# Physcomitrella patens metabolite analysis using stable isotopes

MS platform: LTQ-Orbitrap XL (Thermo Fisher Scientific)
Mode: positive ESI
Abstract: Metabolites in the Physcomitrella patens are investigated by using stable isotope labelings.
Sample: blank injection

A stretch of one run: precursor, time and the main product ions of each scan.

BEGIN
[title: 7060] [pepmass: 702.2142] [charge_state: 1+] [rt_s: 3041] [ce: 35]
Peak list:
207.1559 : 19
223.1632 : 11
266.8071 : 13
281.1812 : 29
297.0000 : 14
314.7781 : 13
341.3077 : 27
371.0336 : 65
429.0715 : 91
444.9051 : 100
503.4009 : 12
518.7595 : 12
613.0412 : 12
638.3423 : 11
655.1500 : 14
655.9456 : 14
665.1976 : 15
666.1968 : 53
666.9001 : 29
683.4582 : 40
684.3379 : 31
685.2127 : 48
END

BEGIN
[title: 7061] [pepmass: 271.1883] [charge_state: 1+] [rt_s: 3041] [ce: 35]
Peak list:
112.8721 : 10
127.0286 : 7
139.1664 : 4
169.0842 : 8
171.0792 : 5
179.1985 : 5
183.1311 : 15
192.9816 : 6
195.2203 : 7
197.1644 : 5
201.1664 : 21
211.1714 : 3
225.1366 : 17
227.2170 : 5
229.0842 : 16
235.1312 : 20
239.1155 : 7
240.1304 : 6
243.1554 : 16
253.1271 : 100
255.1944 : 7
268.9987 : 7
END

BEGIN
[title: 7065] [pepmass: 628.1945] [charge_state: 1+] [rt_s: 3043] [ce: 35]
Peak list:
207.0439 : 12
223.0401 : 23
266.9974 : 11
339.0959 : 5
347.3518 : 6
355.0432 : 38
370.9715 : 100
375.4144 : 16
376.3060 : 5
393.1708 : 5
444.9756 : 27
487.5509 : 7
541.7556 : 5
564.2228 : 8
577.0136 : 6
582.3598 : 13
583.2254 : 9
591.9160 : 17
592.7632 : 25
609.5964 : 26
610.5328 : 27
611.3646 : 8
END

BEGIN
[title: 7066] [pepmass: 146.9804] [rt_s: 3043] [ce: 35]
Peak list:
105.2654 : 7
105.9279 : 100
119.1878 : 4
124.0314 : 1
END

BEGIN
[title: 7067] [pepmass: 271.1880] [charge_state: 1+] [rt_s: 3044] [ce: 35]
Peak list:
109.1212 : 8
132.9946 : 6
151.0220 : 4
157.1326 : 3
159.1749 : 4
169.1334 : 6
171.1078 : 5
172.9793 : 4
175.1365 : 6
177.2307 : 3
197.0112 : 9
207.1333 : 4
211.0560 : 4
213.1618 : 7
215.0670 : 11
225.2376 : 11
227.1021 : 11
229.0972 : 11
234.9272 : 24
243.3005 : 11
253.2450 : 100
269.1933 : 12
END

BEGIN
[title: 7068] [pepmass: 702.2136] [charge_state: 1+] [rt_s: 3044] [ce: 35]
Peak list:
271.0475 : 12
281.1880 : 30
293.0364 : 9
297.1285 : 31
298.7128 : 10
341.0641 : 15
355.1594 : 52
371.0197 : 69
429.0977 : 77
431.3928 : 14
444.1523 : 12
444.9501 : 100
503.1046 : 10
583.5024 : 9
614.3333 : 10
656.2443 : 15
665.4157 : 17
666.2328 : 56
666.8745 : 58
683.6071 : 57
684.5670 : 30
685.3636 : 13
END

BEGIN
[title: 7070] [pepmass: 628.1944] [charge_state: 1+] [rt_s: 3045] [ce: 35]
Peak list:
191.1381 : 5
207.1051 : 20
223.1009 : 34
266.9810 : 3
297.0770 : 4
355.0272 : 20
370.9446 : 100
374.3909 : 8
375.1945 : 2
391.2243 : 3
444.8866 : 33
563.1538 : 4
576.4575 : 3
580.9785 : 3
591.2426 : 6
592.1051 : 7
592.7678 : 36
608.0904 : 4
609.1049 : 13
610.0070 : 15
610.8906 : 8
611.6819 : 3
END

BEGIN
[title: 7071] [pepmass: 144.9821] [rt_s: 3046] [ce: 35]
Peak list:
103.9065 : 100
END

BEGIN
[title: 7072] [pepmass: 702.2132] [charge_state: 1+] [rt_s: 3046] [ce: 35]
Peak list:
223.1711 : 17
267.1122 : 14
281.0859 : 15
323.2725 : 9
341.1490 : 20
355.1057 : 13
371.1086 : 34
429.0540 : 100
433.2825 : 7
444.4945 : 19
445.1289 : 73
503.1960 : 10
519.0003 : 7
615.0712 : 8
638.6879 : 10
639.3760 : 7
650.7247 : 7
665.8601 : 55
666.6763 : 63
683.4997 : 20
684.2006 : 20
685.3169 : 23
END

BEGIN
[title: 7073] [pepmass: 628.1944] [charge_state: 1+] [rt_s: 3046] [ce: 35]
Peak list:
207.0999 : 14
227.0865 : 15
321.0153 : 14
355.2380 : 30
356.0934 : 30
371.1645 : 41
372.1008 : 74
445.9451 : 46
476.9094 : 15
547.2908 : 16
564.8009 : 17
565.4317 : 13
566.2839 : 15
575.3367 : 16
579.0508 : 19
582.7366 : 19
583.3837 : 32
592.8911 : 41
593.6946 : 54
597.3924 : 18
610.6036 : 48
611.3389 : 100
END

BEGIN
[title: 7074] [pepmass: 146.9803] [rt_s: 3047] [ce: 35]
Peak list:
105.9036 : 100
119.1032 : 3
END

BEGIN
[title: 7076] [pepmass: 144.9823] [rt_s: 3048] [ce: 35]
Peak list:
99.9608 : 2
103.9275 : 100
104.9430 : 3
END

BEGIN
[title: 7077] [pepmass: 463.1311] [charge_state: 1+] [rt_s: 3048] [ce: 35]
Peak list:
193.2003 : 16
194.1488 : 15
195.1960 : 8
207.2048 : 12
208.0915 : 11
209.1238 : 11
281.2040 : 7
297.1610 : 7
363.1738 : 7
370.8596 : 6
389.2298 : 9
399.1954 : 6
403.3144 : 8
405.4577 : 9
417.1208 : 23
420.9511 : 7
422.2112 : 6
426.2157 : 6
427.1632 : 8
429.1465 : 9
444.4698 : 48
445.1416 : 100
END

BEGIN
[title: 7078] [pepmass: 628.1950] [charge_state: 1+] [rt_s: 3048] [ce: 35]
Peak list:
207.1217 : 25
223.0894 : 42
281.1133 : 9
355.2333 : 20
370.9866 : 100
375.3503 : 16
429.0159 : 8
441.4245 : 7
445.0216 : 54
452.9948 : 7
536.9256 : 7
546.3956 : 14
547.4227 : 9
563.8423 : 8
581.8965 : 11
591.4640 : 9
592.0884 : 17
592.7943 : 24
593.4471 : 8
609.1595 : 18
610.3630 : 42
611.2671 : 13
END

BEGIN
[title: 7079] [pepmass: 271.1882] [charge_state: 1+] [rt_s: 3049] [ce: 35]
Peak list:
88.0326 : 5
95.1094 : 8
119.1127 : 4
131.0575 : 5
157.1888 : 6
159.1168 : 8
177.2306 : 4
187.1143 : 8
199.1267 : 3
207.0082 : 6
211.0399 : 7
212.8562 : 12
215.2416 : 24
225.2431 : 12
226.8001 : 5
229.9950 : 6
235.2862 : 16
236.2811 : 6
242.9939 : 16
250.7145 : 20
253.0975 : 100
259.0341 : 9
END

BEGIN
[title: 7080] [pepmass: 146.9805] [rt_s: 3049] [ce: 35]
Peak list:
105.9256 : 100
119.0907 : 4
END

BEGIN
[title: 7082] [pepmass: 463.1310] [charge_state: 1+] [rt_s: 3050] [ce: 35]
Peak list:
133.0045 : 2
149.1292 : 11
167.0061 : 7
193.1343 : 4
207.1158 : 4
209.1175 : 2
223.1016 : 21
281.1631 : 3
297.0313 : 26
371.0380 : 50
417.1315 : 2
418.2306 : 1
427.1690 : 3
443.2420 : 3
444.9193 : 100
445.8541 : 3
END

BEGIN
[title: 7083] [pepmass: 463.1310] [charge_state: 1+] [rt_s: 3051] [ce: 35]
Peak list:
195.0373 : 12
199.2434 : 6
209.1012 : 9
223.2243 : 10
224.1211 : 6
293.3331 : 7
298.0865 : 10
345.0976 : 10
362.2061 : 8
371.9282 : 11
401.3532 : 10
403.4221 : 17
404.4146 : 16
405.3994 : 24
417.2856 : 11
418.4370 : 7
419.2251 : 12
427.3514 : 23
428.2050 : 9
445.3200 : 100
446.2262 : 70
447.0912 : 22
END

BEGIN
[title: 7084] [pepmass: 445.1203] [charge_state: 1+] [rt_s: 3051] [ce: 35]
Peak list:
341.1371 : 10
358.6650 : 1
427.2357 : 1
428.9606 : 100
END

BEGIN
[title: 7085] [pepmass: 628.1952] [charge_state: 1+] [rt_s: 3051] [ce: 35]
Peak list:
191.0687 : 8
223.1717 : 35
355.1354 : 62
370.9351 : 100
374.1973 : 15
375.3178 : 20
392.1485 : 9
393.2321 : 14
415.0370 : 20
444.4871 : 10
445.0929 : 32
481.4426 : 8
547.3060 : 9
564.5659 : 14
567.0948 : 7
569.4429 : 8
576.4862 : 8
592.6574 : 59
597.2584 : 9
609.4880 : 51
610.5202 : 34
611.4973 : 10
END

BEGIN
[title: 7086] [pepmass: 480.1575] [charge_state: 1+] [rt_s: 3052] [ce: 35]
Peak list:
155.1625 : 8
193.2260 : 10
280.9183 : 8
291.2249 : 9
305.3246 : 10
323.2756 : 7
371.2591 : 7
389.3050 : 7
391.2058 : 10
399.3310 : 7
417.2039 : 23
421.3719 : 25
422.4165 : 7
433.9476 : 7
435.1661 : 34
443.3337 : 19
444.6980 : 38
445.3072 : 11
460.7719 : 30
461.4077 : 74
462.4518 : 100
463.2132 : 15
END

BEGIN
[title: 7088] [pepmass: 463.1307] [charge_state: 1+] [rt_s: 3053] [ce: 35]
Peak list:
133.0661 : 3
149.1145 : 12
166.8741 : 8
193.1229 : 2
207.0191 : 3
223.1084 : 20
240.1532 : 2
240.8976 : 2
281.1730 : 4
297.0098 : 29
370.9430 : 51
403.1914 : 1
417.1964 : 2
426.0477 : 1
427.2125 : 2
443.3959 : 3
444.9205 : 100
446.2022 : 2
END

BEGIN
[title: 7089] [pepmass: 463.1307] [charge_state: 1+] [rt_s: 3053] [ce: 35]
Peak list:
171.1991 : 15
194.9675 : 6
269.0075 : 7
277.1431 : 7
372.0426 : 13
386.6678 : 9
389.6747 : 7
401.4160 : 9
403.3441 : 9
404.4933 : 10
405.4158 : 11
406.3460 : 10
417.2749 : 7
421.1631 : 5
422.9387 : 18
427.5257 : 13
428.3221 : 14
429.1697 : 7
431.6506 : 9
445.4917 : 100
446.3466 : 65
447.1224 : 13
END

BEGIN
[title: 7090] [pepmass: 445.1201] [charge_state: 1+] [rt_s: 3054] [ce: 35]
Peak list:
341.0479 : 10
426.6615 : 2
429.0009 : 100
END

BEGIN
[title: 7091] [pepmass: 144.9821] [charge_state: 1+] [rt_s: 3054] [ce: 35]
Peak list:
103.9601 : 100
END

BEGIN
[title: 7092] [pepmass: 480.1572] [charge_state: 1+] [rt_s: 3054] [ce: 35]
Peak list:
139.0719 : 8
253.0051 : 7
271.1151 : 9
277.1632 : 9
291.8683 : 7
305.1078 : 7
391.4834 : 8
405.3606 : 10
415.1994 : 11
416.3522 : 13
417.3603 : 15
419.3533 : 9
422.0780 : 11
426.7271 : 7
434.8119 : 12
435.6578 : 7
443.3968 : 13
444.8447 : 16
445.8715 : 8
461.3691 : 100
462.5050 : 92
465.0329 : 11
END

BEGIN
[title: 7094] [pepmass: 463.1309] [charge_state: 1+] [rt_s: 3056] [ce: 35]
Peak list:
133.1272 : 2
149.1209 : 11
191.1034 : 1
193.0750 : 5
207.0784 : 5
209.1216 : 2
223.1003 : 22
281.1106 : 4
296.9590 : 27
305.1816 : 1
370.9669 : 49
398.9928 : 1
403.3100 : 1
417.0260 : 2
427.2669 : 2
443.4151 : 4
444.8910 : 100
445.8873 : 3
END

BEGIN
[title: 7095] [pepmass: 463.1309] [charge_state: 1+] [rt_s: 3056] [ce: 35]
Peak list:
193.0575 : 11
195.1436 : 27
209.1258 : 10
219.1436 : 13
263.1471 : 13
323.2862 : 7
371.9715 : 22
389.1086 : 7
391.4018 : 6
404.3369 : 23
405.2679 : 13
406.3047 : 18
417.3165 : 10
419.1596 : 7
420.2267 : 7
422.3965 : 11
427.4004 : 8
429.2050 : 7
431.8256 : 11
445.4074 : 100
446.2136 : 96
446.9382 : 12
END

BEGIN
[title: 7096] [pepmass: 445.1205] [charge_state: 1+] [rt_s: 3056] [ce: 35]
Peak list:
341.1369 : 9
358.7344 : 1
381.1589 : 1
399.2584 : 1
427.2285 : 2
429.0497 : 100
END

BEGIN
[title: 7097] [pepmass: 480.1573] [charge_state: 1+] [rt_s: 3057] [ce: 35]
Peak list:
149.1191 : 7
333.1566 : 8
334.4059 : 7
337.2676 : 5
349.0156 : 7
381.2369 : 7
391.8870 : 5
417.1728 : 5
418.7653 : 7
419.4210 : 9
420.4724 : 12
421.4638 : 8
433.6587 : 9
434.2778 : 11
434.9582 : 12
439.1859 : 22
443.4246 : 7
444.3378 : 7
445.1119 : 9
461.2553 : 83
462.5206 : 100
463.3406 : 9
END
